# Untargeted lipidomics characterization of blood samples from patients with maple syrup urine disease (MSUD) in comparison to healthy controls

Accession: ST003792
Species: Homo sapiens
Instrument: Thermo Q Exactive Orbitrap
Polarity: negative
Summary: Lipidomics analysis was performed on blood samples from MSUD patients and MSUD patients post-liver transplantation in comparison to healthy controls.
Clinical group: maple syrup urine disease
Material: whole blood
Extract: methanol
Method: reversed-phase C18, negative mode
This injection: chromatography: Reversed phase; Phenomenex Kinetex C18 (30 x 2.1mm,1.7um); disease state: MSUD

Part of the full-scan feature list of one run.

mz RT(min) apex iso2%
134.0459 0.47 1.9e4 -
167.0704 0.47 9.7e3 -
203.0287 0.48 3.1e4 -
309.2074 0.48 2.8e4 -
128.0704 0.48 1.6e4 -
165.0547 0.48 1.4e4 -
181.0862 0.48 1.0e4 -
195.0503 0.49 2.9e4 -
293.1760 0.49 2.7e4 -
161.0210 0.50 1.6e4 -
277.0737 0.50 1.4e4 -
155.0452 0.50 1.1e4 -
217.0294 0.51 1.9e4 -
134.8638 0.51 1.2e4 -
201.0375 0.51 9.1e3 -
165.0746 0.51 1.2e4 -
149.0472 0.52 3.9e4 -
132.8666 0.52 2.2e4 -
193.1227 0.52 1.8e4 -
187.0616 0.52 1.4e4 -
253.0985 0.52 1.4e4 -
319.0084 0.52 9.5e3 -
223.1197 0.52 9.3e3 -
673.1873 0.53 8.8e4 -
226.1446 0.53 1.0e4 -
256.1204 0.53 9.3e3 -
270.2158 0.53 8.8e3 -
140.0453 0.53 8.7e3 -
169.1224 0.53 3.4e4 -
643.2783 0.53 1.6e4 -
161.8930 0.53 1.2e4 -
174.0011 0.53 9.9e3 -
221.1212 0.53 8.7e3 -
717.3148 0.54 1.7e4 -
239.1287 0.54 1.1e4 -
318.9803 0.55 5.0e4 -
241.1444 0.55 2.9e4 -
362.9701 0.55 2.0e4 -
255.2464 0.55 1.0e4 -
172.0616 0.55 8.8e3 -
241.0721 0.56 7.6e4 -
327.1354 0.56 4.0e4 -
483.1519 0.56 3.9e4 -
204.0258 0.56 1.6e4 -
247.0723 0.56 1.2e4 -
311.2958 0.56 9.8e3 -
231.1431 0.56 9.2e3 -
214.1083 0.56 8.7e3 -
228.1239 0.56 2.3e4 -
322.1775 0.56 1.1e4 -
448.3072 0.57 6.9e4 -
170.1177 0.57 2.9e4 -
159.0139 0.57 1.6e4 -
335.2232 0.57 1.5e4 -
299.2592 0.57 1.1e4 -
341.1092 0.57 9.7e3 -
232.9753 0.57 9.3e3 -
265.1307 0.57 9.2e3 -
198.1242 0.57 8.2e3 -
395.1902 0.58 2.5e4 -
255.2467 0.58 1.1e4 -
183.1382 0.58 1.1e4 -
142.9238 0.58 9.1e3 -
328.2365 0.58 8.4e3 -
180.1021 0.59 1.6e4 -
291.1463 0.59 8.2e3 -
231.1346 0.60 3.1e4 -
168.1021 0.60 2.2e4 -
391.2859 0.60 1.9e4 -
286.2026 0.60 1.1e4 -
286.1663 0.60 1.1e4 -
173.0456 0.60 9.2e3 -
171.9460 0.60 8.8e3 -
270.1543 0.60 7.9e3 -
133.0129 0.61 9.5e3 -
226.1810 0.61 8.3e3 -
264.1718 0.61 7.9e3 -
149.0345 0.61 7.0e3 -
498.2900 0.63 2.3e4 -
208.0975 0.63 2.3e4 -
205.1227 0.63 1.4e4 -
387.0265 0.63 1.3e4 -
611.2515 0.63 1.2e4 -
294.1463 0.63 1.1e4 -
315.1932 0.63 1.1e4 -
251.1401 0.63 1.1e4 -
329.2489 0.63 1.1e4 -
331.2646 0.63 1.0e4 -
270.2521 0.63 9.7e3 -
449.1500 0.63 1.5e4 -
204.9399 0.63 9.0e3 -
459.2605 0.64 1.6e4 -
218.1295 0.64 1.0e4 -
174.1127 0.64 1.0e4 -
211.0974 0.64 9.6e3 -
664.1628 0.65 1.5e4 -
278.9292 0.65 9.3e3 -
172.1415 0.65 9.0e3 -
301.2174 0.66 7.7e3 -
317.9770 0.66 6.8e3 -
